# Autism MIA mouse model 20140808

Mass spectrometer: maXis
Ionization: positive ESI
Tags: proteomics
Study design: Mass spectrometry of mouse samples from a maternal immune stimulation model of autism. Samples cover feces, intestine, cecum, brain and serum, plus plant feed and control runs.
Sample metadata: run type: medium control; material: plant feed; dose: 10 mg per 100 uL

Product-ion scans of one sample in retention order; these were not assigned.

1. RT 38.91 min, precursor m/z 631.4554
{73.921, 15} {158.965, 15} {286.184, 16} {317.242, 17} {331.232, 22} {332.197, 15} {335.226, 34} {349.215, 21} {351.166, 17} {353.227, 31} {360.255, 16} {628.434, 29} {629.441, 69} {631.452, 100}

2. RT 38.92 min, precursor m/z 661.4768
{323.192, 19} {364.282, 34} {386.262, 23} {407.221, 29} {439.204, 37} {459.184, 20} {495.267, 55} {496.267, 26} {551.333, 42} {658.534, 20} {659.405, 21} {659.438, 33} {659.526, 69} {661.479, 100}

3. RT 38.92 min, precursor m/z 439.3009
{100.075, 20} {117.846, 18} {125.095, 20} {173.019, 19} {178.077, 18} {192.132, 18} {219.154, 52} {221.160, 23} {283.201, 18} {404.392, 20} {437.236, 54} {437.269, 27} {437.359, 26} {439.303, 100}

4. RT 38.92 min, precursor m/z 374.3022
{85.931, 18} {105.035, 14} {126.057, 26} {211.227, 13} {261.152, 16} {265.269, 19} {266.028, 20} {302.216, 13} {316.195, 15} {349.134, 19} {353.174, 14} {372.203, 17} {372.263, 14} {374.303, 100}

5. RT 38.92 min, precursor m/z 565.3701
{151.147, 17} {159.099, 29} {189.073, 18} {205.095, 25} {281.286, 18} {325.102, 17} {331.212, 19} {427.279, 25} {467.316, 20} {562.406, 35} {563.394, 25} {563.409, 28} {563.848, 27} {565.371, 100}

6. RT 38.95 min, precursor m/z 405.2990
{121.102, 32} {164.013, 34} {176.962, 32} {189.117, 31} {197.141, 33} {205.160, 31} {213.110, 34} {220.135, 36} {314.263, 61} {333.264, 33} {338.114, 44} {338.155, 50} {403.234, 100} {403.282, 42}

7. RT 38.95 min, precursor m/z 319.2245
{128.053, 24} {205.106, 26} {216.079, 7} {237.124, 26} {248.102, 23} {277.195, 28} {303.172, 22} {316.237, 22} {317.112, 23} {317.204, 31} {317.246, 18} {319.224, 100}

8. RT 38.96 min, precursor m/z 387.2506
{95.102, 21} {128.066, 17} {137.055, 26} {205.049, 30} {206.053, 23} {261.115, 26} {316.126, 27} {317.132, 18} {323.195, 30} {329.138, 17} {344.733, 17} {385.229, 21} {385.291, 100} {387.247, 69}

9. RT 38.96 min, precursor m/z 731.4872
{184.078, 40} {323.193, 42} {332.225, 24} {344.253, 28} {377.279, 24} {380.300, 25} {662.489, 22} {662.497, 24} {686.438, 79} {687.439, 100} {688.439, 37} {728.504, 26} {729.371, 33} {731.492, 51}

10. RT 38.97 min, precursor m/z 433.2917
{170.108, 14} {190.133, 14} {203.133, 29} {217.141, 20} {218.154, 100} {219.166, 16} {282.185, 58} {410.999, 18} {416.285, 15} {419.270, 43} {420.272, 21} {430.323, 22} {431.181, 18} {433.289, 37}

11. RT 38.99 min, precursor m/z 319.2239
{135.143, 35} {141.165, 48} {149.129, 51} {168.018, 53} {182.158, 62} {187.134, 63} {206.055, 48} {239.291, 54} {245.231, 38} {248.842, 43} {276.143, 46} {317.210, 59} {317.248, 54} {319.226, 100}

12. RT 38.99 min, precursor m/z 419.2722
{112.015, 30} {162.985, 35} {179.124, 34} {203.052, 31} {203.073, 38} {218.154, 100} {237.099, 32} {237.185, 37} {275.147, 35} {322.275, 33} {382.297, 29} {405.337, 29} {417.261, 42} {417.296, 69}

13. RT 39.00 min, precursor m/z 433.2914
{95.862, 12} {147.915, 12} {172.114, 12} {189.114, 15} {216.137, 13} {218.155, 100} {219.160, 46} {230.156, 13} {417.254, 14} {419.272, 29} {420.273, 28} {430.298, 14} {431.264, 25} {433.286, 26}

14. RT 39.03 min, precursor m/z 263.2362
{123.116, 18} {133.107, 25} {151.150, 17} {153.004, 23} {161.139, 31} {177.157, 24} {190.163, 16} {205.211, 23} {222.108, 18} {245.223, 34} {246.226, 27} {248.127, 18} {261.129, 76} {263.237, 100}

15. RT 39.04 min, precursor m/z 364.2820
{108.049, 17} {125.070, 21} {146.094, 20} {161.051, 19} {161.132, 18} {167.032, 17} {197.043, 19} {198.047, 22} {221.081, 34} {223.095, 34} {295.155, 24} {330.265, 22} {362.268, 47} {364.280, 100}

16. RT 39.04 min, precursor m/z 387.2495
{109.054, 31} {117.055, 21} {147.041, 21} {156.082, 22} {177.020, 27} {190.117, 24} {215.182, 26} {225.993, 23} {231.135, 28} {262.114, 23} {357.193, 22} {371.194, 24} {385.292, 79} {387.249, 100}

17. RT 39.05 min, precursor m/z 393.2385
{149.020, 34} {155.826, 34} {174.134, 29} {214.130, 31} {232.965, 34} {238.065, 24} {263.222, 29} {285.135, 36} {377.289, 26} {390.243, 26} {391.278, 100} {391.325, 34} {391.394, 26} {393.237, 49}

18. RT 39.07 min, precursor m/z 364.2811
{108.045, 50} {109.100, 45} {158.024, 56} {175.075, 45} {221.082, 57} {223.095, 89} {239.093, 90} {280.236, 42} {289.146, 54} {295.156, 66} {302.247, 50} {303.223, 50} {362.238, 46} {364.277, 100}

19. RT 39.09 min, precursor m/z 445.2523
{104.988, 6} {138.079, 6} {184.069, 7} {202.123, 8} {235.137, 8} {324.159, 6} {325.213, 7} {377.266, 100} {377.324, 8} {378.272, 38} {399.246, 8} {399.285, 8} {427.182, 7} {443.341, 15}

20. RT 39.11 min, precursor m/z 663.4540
{137.060, 15} {184.075, 15} {310.912, 17} {401.402, 15} {439.201, 44} {495.266, 81} {496.270, 28} {497.291, 15} {498.271, 18} {551.327, 37} {607.389, 34} {607.426, 21} {661.473, 53} {663.461, 100}

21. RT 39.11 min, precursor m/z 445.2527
{165.059, 7} {191.149, 8} {213.089, 8} {243.121, 6} {302.220, 7} {307.310, 7} {347.178, 6} {347.742, 7} {356.265, 8} {377.267, 100} {378.270, 21} {379.277, 9} {443.308, 10} {443.336, 10}

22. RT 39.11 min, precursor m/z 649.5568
{107.022, 27} {117.038, 100} {135.044, 26} {137.100, 28} {158.969, 67} {197.088, 27} {226.955, 37} {264.269, 31} {294.941, 38} {338.147, 25} {646.134, 29} {647.211, 29} {647.429, 64} {649.554, 64}

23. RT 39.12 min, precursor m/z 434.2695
{97.963, 23} {150.093, 24} {178.125, 24} {179.132, 25} {218.004, 27} {218.152, 60} {283.187, 24} {372.191, 27} {416.241, 29} {419.265, 26} {421.271, 25} {431.273, 57} {432.357, 24} {434.269, 100}

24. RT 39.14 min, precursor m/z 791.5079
{167.022, 39} {184.073, 94} {368.906, 40} {373.213, 75} {377.271, 89} {434.275, 77} {435.283, 72} {437.232, 69} {439.233, 40} {441.194, 96} {755.485, 85} {756.486, 55} {780.546, 43} {791.510, 100}

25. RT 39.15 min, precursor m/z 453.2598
{185.134, 14} {215.030, 13} {285.109, 13} {327.197, 22} {354.105, 12} {383.183, 12} {387.294, 12} {411.235, 13} {432.257, 17} {433.346, 11} {438.362, 12} {451.235, 11} {451.315, 12} {453.266, 100}

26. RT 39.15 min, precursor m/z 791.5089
{184.074, 60} {185.073, 38} {373.212, 100} {374.220, 50} {377.265, 42} {437.237, 32} {437.248, 33} {439.305, 30} {441.209, 67} {755.491, 45} {756.492, 34} {787.665, 31} {788.666, 50} {791.513, 75}

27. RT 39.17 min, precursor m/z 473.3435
{118.064, 45} {123.005, 59} {166.086, 49} {168.216, 72} {299.133, 44} {324.177, 100} {337.288, 53} {343.331, 50} {346.171, 51} {427.207, 52} {457.441, 60} {471.290, 47} {471.309, 56} {471.354, 47}

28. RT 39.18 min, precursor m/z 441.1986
{93.069, 24} {109.106, 27} {120.002, 19} {156.089, 28} {175.146, 23} {262.107, 20} {299.195, 21} {360.187, 23} {373.210, 35} {377.265, 100} {377.315, 19} {438.241, 23} {439.236, 20} {439.345, 23}

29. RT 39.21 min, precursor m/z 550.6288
{119.000, 13} {121.105, 14} {188.060, 13} {241.063, 16} {270.183, 13} {270.284, 13} {283.257, 13} {317.213, 20} {332.164, 14} {403.324, 14} {416.366, 13} {490.336, 14} {548.358, 17} {550.630, 100}

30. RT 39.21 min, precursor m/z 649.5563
{181.180, 17} {217.106, 20} {283.153, 17} {358.204, 17} {397.208, 18} {534.380, 18} {615.459, 17} {630.625, 16} {632.629, 17} {647.400, 21} {647.436, 58} {647.477, 29} {647.486, 18} {649.558, 100}

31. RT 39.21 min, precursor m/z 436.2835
{126.059, 15} {170.861, 14} {178.120, 15} {188.103, 13} {203.131, 14} {205.163, 15} {218.153, 100} {219.155, 13} {242.152, 17} {282.187, 23} {419.268, 60} {420.271, 20} {434.274, 19} {436.283, 16}

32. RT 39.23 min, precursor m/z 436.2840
{108.044, 22} {146.065, 15} {160.083, 16} {176.106, 22} {178.120, 23} {218.154, 100} {219.158, 16} {282.161, 15} {282.186, 25} {419.269, 36} {421.261, 16} {422.279, 14} {433.290, 22} {436.285, 42}

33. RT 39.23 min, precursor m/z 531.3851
{153.176, 14} {176.005, 13} {180.137, 12} {187.044, 15} {253.098, 12} {354.303, 16} {382.323, 15} {395.193, 14} {404.363, 12} {517.462, 16} {528.338, 18} {529.361, 19} {529.455, 13} {531.383, 100}

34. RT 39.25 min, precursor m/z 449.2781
{202.138, 42} {269.083, 42} {327.196, 58} {363.318, 40} {374.191, 43} {378.282, 50} {379.262, 76} {402.226, 58} {416.246, 62} {431.270, 55} {432.272, 57} {433.318, 41} {447.284, 59} {449.279, 100}

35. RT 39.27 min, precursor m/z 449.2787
{121.059, 22} {201.103, 27} {211.197, 21} {375.207, 30} {378.275, 50} {379.270, 30} {387.210, 27} {388.216, 21} {389.220, 27} {431.269, 35} {432.269, 25} {433.248, 22} {434.293, 22} {449.280, 100}

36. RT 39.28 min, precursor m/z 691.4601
{135.118, 19} {160.128, 19} {204.772, 19} {221.127, 17} {238.110, 18} {361.180, 18} {439.178, 18} {550.331, 18} {687.442, 47} {688.466, 27} {689.451, 54} {689.503, 39} {689.568, 37} {691.460, 100}

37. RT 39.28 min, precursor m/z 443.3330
{125.059, 7} {172.121, 9} {177.194, 9} {243.167, 7} {277.211, 7} {328.250, 7} {373.210, 25} {375.224, 8} {377.264, 100} {378.271, 8} {387.356, 8} {400.199, 10} {441.295, 14} {443.332, 40}

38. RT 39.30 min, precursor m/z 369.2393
{154.066, 17} {173.159, 17} {204.198, 14} {241.085, 14} {301.152, 16} {311.153, 16} {327.224, 17} {328.067, 13} {329.264, 13} {341.230, 14} {356.217, 25} {367.166, 13} {367.358, 16} {369.241, 100}

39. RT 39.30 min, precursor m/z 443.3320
{136.084, 12} {149.000, 11} {218.159, 10} {229.092, 13} {244.155, 11} {292.194, 11} {357.226, 13} {359.040, 13} {374.223, 13} {377.264, 100} {378.268, 40} {441.274, 14} {441.363, 11} {443.332, 40}

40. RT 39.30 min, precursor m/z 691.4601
{161.142, 14} {184.075, 34} {199.156, 15} {293.242, 14} {374.217, 21} {429.273, 14} {687.431, 18} {687.462, 34} {687.952, 14} {688.465, 22} {689.446, 22} {689.484, 27} {689.559, 14} {691.458, 100}

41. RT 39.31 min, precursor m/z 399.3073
{118.118, 14} {134.049, 20} {161.139, 19} {173.138, 17} {175.167, 19} {180.116, 20} {216.143, 18} {247.054, 17} {299.202, 15} {359.138, 13} {385.269, 12} {385.355, 19} {397.319, 15} {399.304, 100}

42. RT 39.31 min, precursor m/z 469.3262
{135.090, 19} {203.142, 14} {215.085, 15} {216.137, 16} {216.166, 18} {218.156, 20} {279.211, 14} {466.822, 26} {467.101, 100} {467.299, 31} {467.314, 17} {467.323, 39} {467.336, 19} {469.331, 34}

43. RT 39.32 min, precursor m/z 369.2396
{116.907, 17} {172.106, 16} {239.137, 16} {265.240, 19} {284.068, 14} {316.095, 16} {324.327, 19} {328.233, 11} {353.817, 17} {356.231, 11} {367.149, 17} {367.281, 20} {367.368, 16} {369.237, 100}

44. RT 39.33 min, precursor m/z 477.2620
{109.093, 37} {123.014, 32} {170.123, 38} {171.015, 31} {220.206, 36} {248.105, 32} {316.226, 36} {327.106, 34} {373.221, 32} {401.211, 31} {447.266, 35} {474.345, 53} {475.327, 64} {477.265, 100}

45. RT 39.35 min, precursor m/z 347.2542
{109.081, 17} {133.102, 14} {204.089, 16} {208.084, 16} {235.100, 18} {267.011, 14} {295.023, 15} {299.009, 14} {305.180, 13} {319.144, 14} {345.187, 17} {345.211, 15} {345.240, 21} {347.256, 100}

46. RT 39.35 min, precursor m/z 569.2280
{101.956, 18} {142.159, 22} {227.202, 18} {289.149, 21} {393.180, 20} {408.245, 19} {431.323, 29} {510.330, 18} {527.419, 19} {529.270, 22} {566.366, 44} {566.438, 22} {567.332, 35} {569.229, 100}

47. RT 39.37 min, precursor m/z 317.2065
{117.063, 22} {120.908, 20} {147.995, 33} {191.980, 24} {207.150, 23} {226.226, 19} {277.148, 19} {287.140, 20} {290.184, 25} {300.148, 23} {304.190, 16} {315.146, 20} {315.275, 29} {317.205, 100}

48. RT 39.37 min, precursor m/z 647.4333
{117.094, 10} {145.878, 10} {151.083, 11} {174.128, 11} {216.857, 12} {273.182, 10} {288.027, 12} {317.205, 32} {612.398, 11} {632.634, 11} {642.719, 10} {644.391, 16} {645.432, 23} {647.432, 100}

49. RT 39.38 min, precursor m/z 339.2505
{96.088, 24} {117.066, 26} {149.136, 29} {162.993, 22} {195.213, 26} {202.162, 29} {226.220, 21} {242.160, 20} {248.064, 20} {277.221, 25} {282.191, 31} {296.332, 24} {337.228, 33} {339.250, 100}

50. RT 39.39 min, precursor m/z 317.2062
{162.883, 16} {180.193, 4} {199.128, 4} {218.159, 15} {223.140, 11} {230.017, 7} {248.208, 9} {260.149, 8} {278.929, 7} {299.260, 24} {300.255, 9} {313.255, 10} {317.207, 100}

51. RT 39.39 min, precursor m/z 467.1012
{162.096, 10} {188.103, 9} {218.155, 17} {338.227, 10} {360.172, 10} {362.239, 9} {363.205, 11} {401.326, 10} {417.792, 9} {434.265, 9} {464.322, 16} {464.387, 10} {465.330, 41} {467.101, 100}

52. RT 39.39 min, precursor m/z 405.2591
{107.087, 12} {122.065, 16} {262.297, 12} {264.262, 13} {295.214, 11} {339.254, 20} {344.142, 12} {345.238, 33} {346.243, 24} {359.172, 14} {402.658, 12} {403.234, 33} {403.280, 11} {405.259, 100}

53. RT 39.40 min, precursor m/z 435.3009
{119.084, 7} {178.127, 15} {188.107, 11} {218.154, 100} {219.156, 38} {264.201, 9} {264.243, 8} {282.189, 8} {284.262, 7} {303.109, 6} {419.266, 36} {420.272, 19} {433.293, 10} {435.304, 9}

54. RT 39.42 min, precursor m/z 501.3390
{115.853, 15} {151.079, 13} {170.970, 14} {220.100, 13} {251.031, 13} {275.168, 13} {319.158, 12} {348.198, 19} {354.207, 15} {371.167, 15} {437.238, 17} {499.208, 18} {499.363, 41} {501.341, 100}

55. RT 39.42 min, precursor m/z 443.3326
{142.086, 22} {163.148, 28} {192.116, 21} {223.155, 23} {266.930, 25} {285.182, 21} {373.210, 52} {374.219, 39} {377.266, 84} {378.268, 26} {388.230, 21} {441.256, 30} {441.292, 61} {443.337, 100}

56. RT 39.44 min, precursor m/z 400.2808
{125.019, 8} {205.140, 10} {246.001, 9} {270.274, 7} {301.219, 10} {314.086, 10} {325.270, 8} {344.264, 8} {355.784, 9} {357.204, 8} {379.313, 22} {398.266, 15} {398.303, 8} {400.282, 100}

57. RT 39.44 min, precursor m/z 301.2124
{93.072, 39} {162.861, 33} {173.096, 37} {212.176, 31} {212.235, 33} {223.123, 23} {227.130, 27} {229.119, 28} {243.158, 43} {256.273, 27} {271.115, 24} {299.220, 28} {299.260, 29} {301.215, 100}

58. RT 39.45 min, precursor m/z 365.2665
{158.969, 32} {170.152, 29} {208.251, 26} {226.950, 30} {239.075, 27} {263.200, 49} {264.200, 33} {266.102, 23} {318.231, 23} {333.166, 30} {362.686, 28} {363.265, 28} {363.290, 43} {365.264, 100}

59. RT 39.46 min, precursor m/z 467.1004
{110.064, 15} {161.021, 13} {185.088, 15} {271.053, 13} {330.033, 14} {365.932, 14} {378.146, 14} {406.130, 13} {407.249, 14} {419.278, 14} {464.269, 19} {464.315, 16} {465.333, 58} {467.103, 100}

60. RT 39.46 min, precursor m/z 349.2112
{85.924, 12} {96.983, 14} {134.988, 14} {187.145, 15} {206.127, 12} {233.119, 12} {276.119, 13} {277.218, 13} {319.009, 14} {337.211, 13} {347.022, 15} {347.254, 31} {347.306, 34} {349.214, 100}
